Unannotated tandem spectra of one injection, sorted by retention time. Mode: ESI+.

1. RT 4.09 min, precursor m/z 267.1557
(95.0849 80)
(116.9890 93)
(170.1105 56)
(173.0957 45)
(193.0456 96)
(193.1232 67)
(195.1466 85)
(207.0201 45)
(213.1180 107)
(225.1534 61)
(230.9090 61)
(231.1372 120)
(248.0674 61)
(249.1385 48)
(249.1861 56)
(251.1635 53)
(265.1895 51)
(267.1546 1000)

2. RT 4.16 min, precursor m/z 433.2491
(83.0875 104)
(111.0830 67)
(125.0959 288)
(189.1142 253)
(190.1078 84)
(225.1127 80)
(227.1283 688)
(231.1271 125)
(245.1379 1000)
(269.0889 75)
(333.7980 80)
(373.2188 76)
(392.1823 67)
(397.2173 365)
(415.2323 551)
(416.2296 135)
(431.2461 69)
(433.2555 467)

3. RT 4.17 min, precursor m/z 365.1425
(99.1171 361)
(137.0934 373)
(149.0019 373)
(167.0519 289)
(200.9424 277)
(203.1140 277)
(219.1565 337)
(243.0935 325)
(249.1158 422)
(257.1034 373)
(287.1982 337)
(294.0914 289)
(296.1005 313)
(312.0481 422)
(349.1952 313)
(355.1759 361)
(363.1837 1000)
(363.2194 579)

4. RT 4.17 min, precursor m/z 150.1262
(77.0405 29)
(105.0345 46)
(106.0377 66)
(134.0969 30)
(135.1052 85)
(150.1275 1000)

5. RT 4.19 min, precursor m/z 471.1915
(163.1107 34)
(209.0471 88)
(213.1203 34)
(227.0577 122)
(227.1243 60)
(228.1324 29)
(245.0684 239)
(245.1361 29)
(246.0748 31)
(259.0892 39)
(263.0795 332)
(264.0868 78)
(283.0995 27)
(301.0971 245)
(319.1034 122)
(469.2718 32)
(469.3314 28)
(471.1900 1000)

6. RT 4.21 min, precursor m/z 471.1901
(121.1017 47)
(209.0474 64)
(216.1063 48)
(216.9994 58)
(227.0583 119)
(228.0577 56)
(245.0669 270)
(259.0882 126)
(263.0782 418)
(301.0941 218)
(319.1052 131)
(333.0097 47)
(333.1789 64)
(360.9941 48)
(380.6504 67)
(402.1750 50)
(469.2334 83)
(471.1917 1000)

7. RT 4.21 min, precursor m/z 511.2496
(172.9543 32)
(213.1260 35)
(231.0359 32)
(233.0864 30)
(267.1245 44)
(286.9550 42)
(296.1232 43)
(300.1627 30)
(323.1537 55)
(385.1686 35)
(441.3262 38)
(447.5475 38)
(453.0791 32)
(477.2115 107)
(479.2978 36)
(493.1696 35)
(509.2512 63)
(511.2537 1000)

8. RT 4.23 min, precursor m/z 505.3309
(133.0982 58)
(227.1311 48)
(241.1155 35)
(243.1088 46)
(245.1354 70)
(283.1565 47)
(299.1393 35)
(311.0221 37)
(347.1510 36)
(385.1827 35)
(452.9881 36)
(471.2635 55)
(474.7752 33)
(484.2132 35)
(487.3084 33)
(491.2933 35)
(503.2994 119)
(505.3360 1000)

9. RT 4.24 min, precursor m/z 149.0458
(77.0394 602)
(78.9888 484)
(95.0493 237)
(105.0318 946)
(135.1028 1000)

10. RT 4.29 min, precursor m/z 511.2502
(123.1173 62)
(161.9483 53)
(171.0619 72)
(181.0829 52)
(209.1166 62)
(247.1519 52)
(338.1471 53)
(346.1765 53)
(359.1948 57)
(379.2162 84)
(450.0905 53)
(493.2287 88)
(493.2826 71)
(508.3102 67)
(509.2289 95)
(509.2727 98)
(509.3169 89)
(511.2502 1000)

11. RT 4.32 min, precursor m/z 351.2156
(123.0419 217)
(125.0939 242)
(165.0881 183)
(189.1290 333)
(241.1599 192)
(249.0983 258)
(249.1567 292)
(250.1120 258)
(253.1090 200)
(261.0035 267)
(271.1645 200)
(285.0040 267)
(285.1401 233)
(291.2047 200)
(304.0650 283)
(321.1115 275)
(331.1878 233)
(349.1920 1000)

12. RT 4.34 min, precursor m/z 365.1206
(96.0416 414)
(135.1178 343)
(139.0080 371)
(151.0871 343)
(163.1515 400)
(175.0936 457)
(178.0917 500)
(195.1007 500)
(207.1140 457)
(237.0539 428)
(239.2441 386)
(305.2086 414)
(317.2465 400)
(347.1685 443)
(363.1548 400)
(363.1756 657)
(363.2206 1000)
(363.2593 400)

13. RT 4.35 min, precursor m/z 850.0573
(375.2067 36)
(383.9449 43)
(419.1673 40)
(450.2532 39)
(451.9674 39)
(471.9622 39)
(563.9606 71)
(633.2706 38)
(656.2003 44)
(675.9749 189)
(682.2784 39)
(693.9891 64)
(724.2141 43)
(737.7993 59)
(807.9207 51)
(807.9993 1000)
(808.9921 118)
(850.0486 354)

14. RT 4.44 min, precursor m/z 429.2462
(133.0623 123)
(171.1160 72)
(189.0793 80)
(227.1236 93)
(227.1592 75)
(241.1402 98)
(257.2296 77)
(299.1397 95)
(311.1254 72)
(319.6569 82)
(355.2190 72)
(364.2113 85)
(411.2362 131)
(413.2488 134)
(414.0165 134)
(418.2287 80)
(427.2305 93)
(429.2467 1000)

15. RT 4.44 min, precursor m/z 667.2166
(112.0884 47)
(115.9672 37)
(161.0990 41)
(285.0302 44)
(337.1017 458)
(337.1968 36)
(338.1059 124)
(339.1070 58)
(353.0998 1000)
(354.1001 149)
(356.1052 56)
(366.1465 51)
(409.1755 37)
(435.3466 53)
(517.1378 61)
(637.5334 41)
(638.5452 37)
(665.3387 39)

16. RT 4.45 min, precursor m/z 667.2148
(157.1124 26)
(297.1663 30)
(337.1049 528)
(338.1073 81)
(338.2040 38)
(351.1795 39)
(351.2068 29)
(353.0976 1000)
(353.1858 28)
(354.1065 215)
(355.0966 38)
(355.2247 30)
(365.1320 30)
(391.2199 28)
(415.1854 31)
(421.0352 29)
(425.2183 28)
(625.1097 29)

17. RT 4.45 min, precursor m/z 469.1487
(97.0657 89)
(140.0688 186)
(203.1328 94)
(207.1381 120)
(343.1789 94)
(349.1444 137)
(371.2575 111)
(381.1626 123)
(395.2061 94)
(409.0027 94)
(446.0030 137)
(448.2246 111)
(451.3150 91)
(466.2419 263)
(467.2191 214)
(467.2686 223)
(467.3118 103)
(469.1496 1000)

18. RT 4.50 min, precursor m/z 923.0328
(229.9237 120)
(247.9331 216)
(248.9137 105)
(250.9127 97)
(299.9258 91)
(321.9302 244)
(431.9425 89)
(433.9446 94)
(453.9499 259)
(454.9401 116)
(543.9620 110)
(565.9607 379)
(566.9484 89)
(657.9737 113)
(677.9773 760)
(678.9822 106)
(789.9908 1000)
(790.9894 113)

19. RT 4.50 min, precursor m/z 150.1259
(95.0478 20)
(105.0322 91)
(106.8634 17)
(121.0302 36)
(122.0286 17)
(132.0011 20)
(134.0916 22)
(135.0806 18)
(135.1029 199)
(136.1087 19)
(150.1273 1000)

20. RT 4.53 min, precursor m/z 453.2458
(123.1134 72)
(135.1226 72)
(171.0824 100)
(209.1203 85)
(211.0916 127)
(217.0438 67)
(233.0757 140)
(242.9974 125)
(246.1448 80)
(247.1090 70)
(266.1715 80)
(278.2275 75)
(326.1546 85)
(337.2010 97)
(340.9957 85)
(451.2135 107)
(451.2706 92)
(453.2424 1000)

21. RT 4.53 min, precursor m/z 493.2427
(110.1029 77)
(115.0805 74)
(179.0701 91)
(182.1289 93)
(183.1016 74)
(211.0098 81)
(223.0290 81)
(249.1103 153)
(323.1639 112)
(369.0992 69)
(387.2096 72)
(392.2249 89)
(449.5489 81)
(455.3175 86)
(467.2146 77)
(491.2355 79)
(491.3004 77)
(493.2436 1000)

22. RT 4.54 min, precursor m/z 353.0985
(83.0374 35)
(99.0800 37)
(160.0815 36)
(169.1626 39)
(197.9959 48)
(232.0332 42)
(239.1957 36)
(247.0923 35)
(283.9496 35)
(291.1408 42)
(292.1219 46)
(306.1445 66)
(319.2287 35)
(337.2016 43)
(342.1575 50)
(351.1682 106)
(351.2137 90)
(353.0966 1000)

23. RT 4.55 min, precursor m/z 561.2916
(133.0643 435)
(156.0949 388)
(231.1200 553)
(249.1445 376)
(267.1245 376)
(337.0968 1000)
(373.1868 670)
(377.1899 376)
(383.1979 659)
(386.1988 365)
(387.2009 682)
(389.1627 400)
(541.2799 412)
(543.2706 447)
(543.4033 482)
(544.2844 506)
(544.3216 482)
(558.4260 741)

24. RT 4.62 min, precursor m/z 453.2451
(109.1008 113)
(149.1007 100)
(149.9749 104)
(151.1124 152)
(164.1135 97)
(190.9710 110)
(227.1232 110)
(255.1105 142)
(333.1582 94)
(363.2149 97)
(377.1080 194)
(398.2357 100)
(405.2918 104)
(414.3058 175)
(415.1020 159)
(451.2697 256)
(451.3377 110)
(453.2465 1000)

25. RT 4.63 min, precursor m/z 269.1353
(83.0839 46)
(86.0952 62)
(90.9811 68)
(123.0803 56)
(139.0666 62)
(182.0985 72)
(183.0602 66)
(186.0170 48)
(186.9432 50)
(189.0369 48)
(209.1233 78)
(225.1119 66)
(231.9363 46)
(233.1553 58)
(242.0838 56)
(249.1535 85)
(256.1374 64)
(269.1336 1000)

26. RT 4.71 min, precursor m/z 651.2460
(154.0759 15)
(319.2281 14)
(330.1503 14)
(335.2170 101)
(337.0594 31)
(337.1053 1000)
(337.2353 33)
(338.0719 20)
(338.1091 198)
(339.1067 31)
(339.2092 20)
(365.1344 19)
(373.2292 16)
(596.0322 16)
(613.3812 16)
(630.6058 15)
(631.7606 14)
(635.2027 15)

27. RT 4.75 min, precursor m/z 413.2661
(161.0868 85)
(173.0956 81)
(191.1850 88)
(200.0069 129)
(209.1193 94)
(219.1892 144)
(224.0946 103)
(231.1096 107)
(245.0347 135)
(267.1744 85)
(274.0288 94)
(295.1528 88)
(353.2038 157)
(395.2412 113)
(411.1488 88)
(411.2285 107)
(411.2706 107)
(413.2621 1000)

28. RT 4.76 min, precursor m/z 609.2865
(142.0726 71)
(147.0824 81)
(209.0783 216)
(215.0609 86)
(225.0495 89)
(251.1625 91)
(315.1157 114)
(319.9802 84)
(337.2387 91)
(339.1796 74)
(389.2168 86)
(423.2043 109)
(537.2967 81)
(566.0273 76)
(606.2817 79)
(606.3902 102)
(607.3440 147)
(609.2911 1000)

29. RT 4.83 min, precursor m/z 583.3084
(101.0749 78)
(143.1043 76)
(161.0985 95)
(182.0221 78)
(246.1660 71)
(249.9512 95)
(291.1122 73)
(336.2217 78)
(397.2254 76)
(409.2178 81)
(423.2620 78)
(424.6673 83)
(451.0401 71)
(452.3661 78)
(465.2626 73)
(580.3693 166)
(581.3327 200)
(583.3129 1000)

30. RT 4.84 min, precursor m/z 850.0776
(107.0828 47)
(203.1289 44)
(245.9301 49)
(254.9682 44)
(279.1620 47)
(357.9595 59)
(411.9319 49)
(437.2149 81)
(437.2421 62)
(455.1389 74)
(471.9568 55)
(543.9531 59)
(563.9589 62)
(675.9728 89)
(775.4000 52)
(808.0016 1000)
(809.0182 223)
(810.0066 56)

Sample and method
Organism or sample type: Homo sapiens
Instrument: maXis
Material: feces
Title: Danone fermentation study
Repository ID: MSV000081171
